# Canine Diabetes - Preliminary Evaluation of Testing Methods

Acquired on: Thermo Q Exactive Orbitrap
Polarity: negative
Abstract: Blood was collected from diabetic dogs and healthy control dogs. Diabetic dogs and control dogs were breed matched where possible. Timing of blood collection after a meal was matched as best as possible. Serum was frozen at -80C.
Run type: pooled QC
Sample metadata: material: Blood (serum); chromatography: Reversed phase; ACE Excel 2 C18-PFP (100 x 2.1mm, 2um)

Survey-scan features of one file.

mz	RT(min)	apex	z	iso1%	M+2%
263.9391	2.80	4.3e4	1	19	-
310.9317	2.82	3.7e4	-	-	-
255.8219	2.84	4.0e4	-	-	-
252.9068	2.84	3.3e4	-	-	-
89.0750	2.86	1.7e5	-	-	-
88.8992	2.86	1.7e5	-	-	-
222.9471	2.86	1.1e5	-	-	-
137.0356	2.86	3.5e4	-	-	-
88.9013	2.88	8.2e4	-	-	-
88.8989	2.93	8.8e4	-	-	-
89.0764	2.94	1.0e5	-	-	-
92.0066	2.95	1.6e5	-	-	-
89.0750	2.95	1.4e5	-	-	-
278.9798	2.95	7.7e4	-	-	-
88.9007	2.96	9.2e4	-	-	-
144.9448	2.96	4.1e4	-	-	-
88.9653	3.01	2.4e5	-	-	-
89.0114	3.03	1.1e5	-	-	-
88.8988	3.04	1.1e5	-	-	-
89.0765	3.04	1.1e5	-	-	-
257.8191	3.05	3.4e4	-	-	-
117.0193	3.11	3.5e4	-	-	-
89.0751	3.11	1.9e5	-	-	-
88.8989	3.11	1.5e5	-	-	-
89.0767	3.12	1.3e5	-	-	-
88.9012	3.12	1.2e5	-	-	-
89.0096	3.13	2.5e5	-	-	-
92.0066	3.13	1.6e5	-	-	-
152.9585	3.14	3.9e4	-	-	-
88.8986	3.18	7.9e4	-	-	-
89.0753	3.19	1.3e5	-	-	-
180.9989	3.22	4.3e4	-	-	-
308.9152	3.22	4.0e4	-	-	-
88.8991	3.23	1.0e5	-	-	-
284.9175	3.23	7.7e4	-	-	-
162.9884	3.24	5.0e4	-	-	-
89.0766	3.25	9.5e4	-	-	-
88.9012	3.25	8.0e4	-	-	-
203.9831	3.26	3.9e4	-	-	-
88.8986	3.27	7.3e4	-	-	-
88.9005	3.34	8.8e4	-	-	-
189.9993	3.35	4.0e4	-	-	-
254.0741	3.36	1.8e5	-	-	-
92.0066	3.37	1.6e5	-	-	-
248.0870	3.37	4.6e4	-	-	-
322.0614	3.37	3.5e4	-	-	-
88.8992	3.37	8.9e4	-	-	-
266.9448	3.37	5.2e4	-	-	-
316.0438	3.37	6.0e4	-	-	-
117.0193	3.37	3.7e4	-	-	-
100.9879	3.38	1.6e5	-	-	-
132.9950	3.38	9.4e4	-	-	-
210.9722	3.38	5.7e4	-	-	-
360.0335	3.38	3.5e4	-	-	-
89.0762	3.38	7.1e4	-	-	-
119.9469	3.38	4.9e4	-	-	-
97.0039	3.38	3.7e4	-	-	-
248.0538	3.38	1.1e5	-	-	-
118.9873	3.39	8.5e4	-	-	-
201.9686	3.40	1.6e5	-	-	-
298.9167	3.41	2.0e5	-	-	-
144.9777	3.41	5.0e4	-	-	-
88.9652	3.41	2.4e5	-	-	-
208.9169	3.42	6.9e4	-	-	-
88.8990	3.43	8.3e4	-	-	-
89.0754	3.43	1.5e5	-	-	-
88.9014	3.43	9.0e4	-	-	-
230.9556	3.45	3.4e4	-	-	-
252.9836	3.47	3.4e4	-	-	-
216.9392	3.49	3.4e4	-	-	-
88.8989	3.50	7.8e4	-	-	-
374.9127	3.51	5.8e4	-	-	-
89.0750	3.51	9.7e4	-	-	-
310.9315	3.55	4.0e4	-	-	-
88.9012	3.57	5.5e4	-	-	-
88.9668	3.58	1.8e5	-	-	-
89.0750	3.58	1.2e5	-	-	-
88.8991	3.58	1.1e5	-	-	-
89.0767	3.59	4.2e4	-	-	-
92.0066	3.60	1.7e5	-	-	-
89.0748	3.63	1.0e5	-	-	-
88.8992	3.63	1.1e5	-	-	-
89.0767	3.64	1.0e5	-	-	-
88.9652	3.66	2.5e5	-	-	-
224.9627	3.67	7.6e4	-	-	-
88.8990	3.71	1.1e5	-	-	-
172.9702	3.71	5.8e4	-	-	-
89.0764	3.72	1.0e5	-	-	-
89.0749	3.72	1.4e5	-	-	-
88.9010	3.73	9.3e4	-	-	-
138.9649	3.74	5.9e4	-	-	-
202.9414	3.75	2.5e5	-	-	-
208.9468	3.77	5.0e4	-	-	-
88.8988	3.78	1.3e5	-	-	-
89.0752	3.79	1.6e5	-	-	-
254.0281	3.79	4.1e4	-	-	-
88.9011	3.79	8.9e4	-	-	-
210.0382	3.80	7.1e4	-	-	-
257.8191	3.80	3.8e4	-	-	-
164.8360	3.81	4.5e4	-	-	-
89.0751	3.82	9.4e4	-	-	-
88.9667	3.85	2.0e5	-	-	-
89.0750	3.86	1.2e5	-	-	-
89.0762	3.87	1.5e5	-	-	-
88.8990	3.88	1.2e5	-	-	-
88.9011	3.88	9.2e4	-	-	-
100.9879	3.91	1.5e5	-	-	-
88.8993	3.94	1.1e5	-	-	-
93.0076	3.94	9.4e4	-	-	-
89.0747	3.95	1.2e5	-	-	-
240.9105	3.96	9.8e4	-	-	-
340.9370	3.96	4.1e4	-	-	-
88.8988	4.00	8.6e4	-	-	-
352.9308	4.05	5.2e4	-	-	-
89.0750	4.08	1.5e5	-	-	-
88.8992	4.08	1.6e5	-	-	-
88.9656	4.13	2.4e5	-	-	-
89.0749	4.13	1.8e5	-	-	-
88.8992	4.13	2.0e5	-	-	-
255.8221	4.14	3.5e4	-	-	-
92.0066	4.16	1.5e5	-	-	-
89.0100	4.16	2.3e5	-	-	-
196.9206	4.16	1.0e5	-	-	-
89.0750	4.19	2.0e5	-	-	-
312.8952	4.19	4.8e4	-	-	-
88.8991	4.19	1.8e5	-	-	-
204.9795	4.19	1.3e5	-	-	-
307.9289	4.20	9.8e4	-	-	-
88.9008	4.23	1.2e5	-	-	-
89.0770	4.23	1.0e5	-	-	-
89.0750	4.25	1.3e5	-	-	-
244.9285	4.25	3.5e4	-	-	-
89.0112	4.26	1.6e5	-	-	-
88.8995	4.28	1.1e5	-	-	-
254.8845	4.29	3.8e4	-	-	-
231.9782	4.31	5.1e4	-	-	-
89.0747	4.32	1.1e5	-	-	-
89.0760	4.34	9.9e4	-	-	-
258.9150	4.35	4.3e4	-	-	-
100.9879	4.36	1.6e5	-	-	-
88.8994	4.39	9.5e4	-	-	-
257.8192	4.39	3.5e4	-	-	-
308.9151	4.40	4.0e4	-	-	-
89.0097	4.41	2.5e5	-	-	-
88.9653	4.43	2.3e5	-	-	-
88.9010	4.46	8.2e4	-	-	-
89.0750	4.47	1.7e5	-	-	-
88.8991	4.47	1.4e5	-	-	-
89.0768	4.47	8.4e4	-	-	-
308.9304	4.48	3.8e4	-	-	-
170.9417	4.54	4.8e4	-	-	-
89.0752	4.56	1.3e5	-	-	-
128.9805	4.58	1.0e5	-	-	-
100.9879	4.59	1.6e5	-	-	-
88.8995	4.62	9.0e4	-	-	-
89.0753	4.65	9.7e4	-	-	-
268.9526	4.70	6.5e4	-	-	-
89.0746	4.71	1.3e5	-	-	-
88.8994	4.72	1.2e5	-	-	-
89.0767	4.72	7.5e4	-	-	-
92.0066	4.72	1.5e5	-	-	-
244.9286	4.73	3.3e4	-	-	-
88.9653	4.78	2.4e5	-	-	-
100.9879	4.78	1.6e5	-	-	-
89.0751	4.80	1.5e5	-	-	-
88.9009	4.81	1.2e5	-	-	-
334.9209	4.82	1.3e5	-	-	-
88.9661	4.85	1.9e5	-	-	-
330.9232	4.87	5.0e4	-	-	-
89.0750	4.87	1.7e5	-	-	-
88.8992	4.87	1.5e5	-	-	-
88.9016	4.88	7.1e4	-	-	-
117.9863	4.90	2.3e5	-	-	-
256.9551	4.91	6.8e4	-	-	-
89.0767	4.94	6.7e4	-	-	-
157.9787	4.98	3.8e4	-	-	-
89.0750	5.05	1.2e5	-	-	-
88.8988	5.05	1.3e5	-	-	-
418.9029	5.11	2.1e5	1	12	-
93.0075	5.13	8.3e4	-	-	-
92.0066	5.14	1.7e5	-	-	-
111.9734	5.14	4.6e4	-	-	-
89.0750	5.14	1.4e5	-	-	-
255.8222	5.14	3.7e4	-	-	-
88.8993	5.14	1.6e5	-	-	-
89.0111	5.16	1.7e5	-	-	-
89.0749	5.20	1.4e5	-	-	-
216.9299	5.20	1.7e5	-	-	-
89.0767	5.20	1.4e5	-	-	-
88.9012	5.20	1.3e5	-	-	-
246.9704	5.20	6.3e4	-	-	-
144.9777	5.21	5.1e4	-	-	-
88.8991	5.22	1.4e5	-	-	-
290.9333	5.23	3.5e4	-	-	-
88.9652	5.24	2.3e5	-	-	-
89.0746	5.25	9.3e4	-	-	-
89.0767	5.26	8.9e4	-	-	-
88.9658	5.29	2.4e5	-	-	-
89.0751	5.29	1.0e5	-	-	-
202.9693	5.29	7.0e4	-	-	-
530.8798	5.32	4.1e4	-	-	-
88.9010	5.32	7.8e4	-	-	-
92.0067	5.33	1.6e5	-	-	-
88.8993	5.34	9.5e4	-	-	-
424.9201	5.37	6.8e4	-	-	-
89.0767	5.40	1.4e5	-	-	-
88.9012	5.40	1.3e5	-	-	-
88.9655	5.41	2.5e5	-	-	-
100.9879	5.42	1.6e5	-	-	-
88.8989	5.45	1.5e5	-	-	-
328.9075	5.45	5.1e4	-	-	-
89.0751	5.46	2.2e5	-	-	-
88.9011	5.46	1.1e5	-	-	-
308.9308	5.48	3.7e4	-	-	-
186.9648	5.54	2.1e5	-	-	-
92.0066	5.55	1.6e5	-	-	-
89.0748	5.60	1.4e5	-	-	-
88.8992	5.60	1.3e5	-	-	-
117.0195	5.61	3.4e4	-	-	-
88.9653	5.63	2.3e5	-	-	-
230.9756	5.66	3.6e4	-	-	-
88.8988	5.68	1.4e5	-	-	-
89.0749	5.68	1.4e5	-	-	-
89.0765	5.69	1.2e5	-	-	-
88.9009	5.69	1.0e5	-	-	-
89.0108	5.71	1.7e5	-	-	-
89.0098	5.73	2.3e5	-	-	-
120.0019	5.74	3.7e4	-	-	-
88.8988	5.75	7.1e4	-	-	-
89.0763	5.80	5.0e4	-	-	-
89.0751	5.82	8.1e4	-	-	-
88.9014	5.82	4.7e4	-	-	-
88.8994	5.82	7.0e4	-	-	-
88.8989	5.85	5.2e4	-	-	-
189.9993	5.85	6.4e4	-	-	-
89.0101	5.86	1.8e5	-	-	-
92.0066	5.86	1.7e5	-	-	-
184.9702	5.86	4.3e4	-	-	-
88.8992	5.87	9.4e4	-	-	-
92.0251	5.88	1.0e5	-	-	-
89.0750	5.89	1.2e5	-	-	-
88.9011	5.89	8.0e4	-	-	-
146.9466	5.90	1.4e5	-	-	-
89.0766	5.90	8.7e4	-	-	-
88.8995	5.96	8.6e4	-	-	-
92.0250	5.96	1.2e5	-	-	-
92.0066	5.97	1.8e5	-	-	-
174.0043	5.97	6.1e4	-	-	-
127.9993	5.98	7.1e4	-	-	-
211.9811	5.99	5.9e4	-	-	-
88.8990	6.01	1.0e5	-	-	-
89.0750	6.01	9.7e4	-	-	-
92.0250	6.02	1.5e5	-	-	-
88.9010	6.02	7.9e4	-	-	-
148.9440	6.03	5.9e4	-	-	-
115.9989	6.03	8.4e4	-	-	-
155.0099	6.06	8.5e4	-	-	-
101.0072	6.06	6.1e4	-	-	-
149.0091	6.06	7.1e4	-	-	-
148.0252	6.07	1.7e5	-	-	-
146.0096	6.07	1.2e5	-	-	-
92.0066	6.07	1.6e5	-	-	-
88.9011	6.07	4.7e4	-	-	-
231.0257	6.11	5.5e4	-	-	-
88.9010	6.12	5.9e4	-	-	-
201.0151	6.15	7.7e4	1	8	-
92.0250	6.16	1.8e5	-	-	-
92.0066	6.16	1.7e5	-	-	-
158.0094	6.16	8.2e4	-	-	-
136.9324	6.17	4.9e4	-	-	-
88.9654	6.18	1.4e5	-	-	-
89.0238	6.19	1.2e5	-	-	-
92.0250	6.20	1.8e5	-	-	-
89.0750	6.20	7.0e4	-	-	-
88.8994	6.20	7.6e4	-	-	-
137.9808	6.21	3.8e4	-	-	-
92.0250	6.22	1.9e5	-	-	-
75.0082	6.23	1.6e5	-	-	-
231.9553	6.24	6.7e4	-	-	-
215.0311	6.25	4.5e4	-	-	-
160.0251	6.26	5.4e4	-	-	-
306.0669	6.26	3.8e4	-	-	-
300.0493	6.26	1.5e5	-	-	-
89.0750	6.26	1.4e5	-	-	-
88.9018	6.26	5.1e4	-	-	-
316.0221	6.26	4.8e4	-	-	-
238.0791	6.27	2.4e5	1	3	-
232.0589	6.27	1.2e5	1	13	-
294.0297	6.27	7.2e4	-	-	-
138.0309	6.27	1.5e5	-	-	-
88.8992	6.27	1.0e5	-	-	-
97.0040	6.27	1.0e5	-	-	-
368.0367	6.27	4.4e4	-	-	-
89.0770	6.27	5.5e4	-	-	-
115.0149	6.29	7.8e4	-	-	-
187.0360	6.30	9.8e4	-	-	-
112.0040	6.31	2.0e5	-	-	-
118.0146	6.31	2.0e5	-	-	-
102.0195	6.31	1.3e5	-	-	-
92.0067	6.32	1.6e5	-	-	-
132.0303	6.32	1.5e5	-	-	-
142.0146	6.34	9.0e4	-	-	-
92.0066	6.35	1.6e5	-	-	-
88.8991	6.37	1.0e5	-	-	-
169.0255	6.38	1.2e5	1	6	-
89.0751	6.38	1.2e5	-	-	-
86.0072	6.38	4.1e4	-	-	-
171.0412	6.38	1.1e5	-	-	-
88.9014	6.38	4.6e4	-	-	-
99.0197	6.39	1.3e5	-	-	-
185.0203	6.39	4.5e4	-	-	-
92.0067	6.39	1.7e5	-	-	-
100.9880	6.39	4.3e4	-	-	-
88.8994	6.42	4.7e4	-	-	-
139.0150	6.47	1.2e5	-	-	-
144.0302	6.47	9.4e4	-	-	-
98.0245	6.48	2.1e5	-	-	-
89.0751	6.49	7.9e4	-	-	-
199.9812	6.49	6.3e4	-	-	-
88.8991	6.49	5.4e4	-	-	-
153.0306	6.49	9.8e4	-	-	-
89.0238	6.49	1.2e5	-	-	-
109.0042	6.53	3.8e4	-	-	-
226.0469	6.54	3.7e4	-	-	-
92.0250	6.57	2.2e5	-	-	-
89.0239	6.57	1.1e5	-	-	-
242.0419	6.57	5.5e4	-	-	-
99.0197	6.57	1.4e5	-	-	-
183.0410	6.58	4.1e4	-	-	-
157.0254	6.61	1.3e5	-	-	-
88.9655	6.61	8.9e4	-	-	-
96.0088	6.62	1.0e5	-	-	-
97.0117	6.64	3.5e4	-	-	-
126.0197	6.66	7.6e4	-	-	-
89.0750	6.66	5.0e4	-	-	-
92.0250	6.66	1.9e5	-	-	-
155.9915	6.67	7.0e4	-	-	-
88.8991	6.67	4.7e4	-	-	-
92.0250	6.68	2.0e5	-	-	-
137.0357	6.70	1.4e5	-	-	-
145.0255	6.70	4.3e4	-	-	-
92.0250	6.71	2.0e5	-	-	-
92.0067	6.71	1.7e5	-	-	-
99.0197	6.71	1.4e5	-	-	-
264.0910	6.71	1.1e5	1	17	-
159.0411	6.71	4.2e4	-	-	-
86.0243	6.71	7.4e4	-	-	-
127.9992	6.71	3.8e4	-	-	-
92.0066	6.75	1.7e5	-	-	-
156.0415	6.79	4.2e4	-	-	-
210.0520	6.79	3.6e4	-	-	-
129.0306	6.79	1.1e5	-	-	-
110.0247	6.79	7.7e4	-	-	-
180.0414	6.79	7.4e4	-	-	-
143.0462	6.79	7.0e4	-	-	-
168.0415	6.79	6.1e4	-	-	-
123.0201	6.80	1.2e5	-	-	-
127.0150	6.80	1.2e5	-	-	-
150.0309	6.80	5.6e4	-	-	-
198.0519	6.80	4.8e4	-	-	-
89.0751	6.84	4.1e4	-	-	-
194.0570	6.84	4.0e4	-	-	-
89.0100	6.86	6.4e4	-	-	-
182.0570	6.86	5.1e4	-	-	-
135.0201	6.86	4.6e4	-	-	-
112.9988	6.88	2.3e5	-	-	-
112.0151	6.88	3.6e4	-	-	-
108.0202	6.88	1.2e5	-	-	-
97.0404	6.88	7.5e4	-	-	-
155.0462	6.88	7.2e4	-	-	-
283.0128	6.88	5.4e4	-	-	-
117.0015	6.88	3.5e4	-	-	-
113.0355	6.89	2.5e5	1	6	-
125.0357	6.89	2.1e5	-	-	-
152.0465	6.89	1.8e5	1	8	-
103.0147	6.89	1.5e5	-	-	-
99.0197	6.89	1.4e5	-	-	-
304.9945	6.89	5.9e4	-	-	-
128.0354	6.89	5.6e4	-	-	-
343.0521	6.89	4.2e4	-	-	-
100.0401	6.89	4.1e4	-	-	-
240.0104	6.89	3.4e4	-	-	-
242.0264	6.89	3.4e4	-	-	-
111.0199	6.89	1.8e5	-	-	-
89.0239	6.89	1.4e5	-	-	-
96.0088	6.89	9.5e4	-	-	-
261.0048	6.89	8.6e4	-	-	-
92.9744	6.89	4.7e4	-	-	-
105.0191	6.89	3.4e4	-	-	-
178.9773	6.89	9.6e4	-	-	-
110.0359	6.90	7.3e4	-	-	-
152.9861	6.90	4.4e4	-	-	-
127.0513	6.91	9.6e4	-	-	-
119.0251	6.93	4.1e4	-	-	-
89.0752	6.95	4.0e4	-	-	-
88.8992	6.96	4.1e4	-	-	-
124.0278	6.98	4.4e4	-	-	-
95.0247	6.98	7.4e4	-	-	-
116.0353	6.99	1.2e5	-	-	-
107.0250	7.01	1.5e5	-	-	-
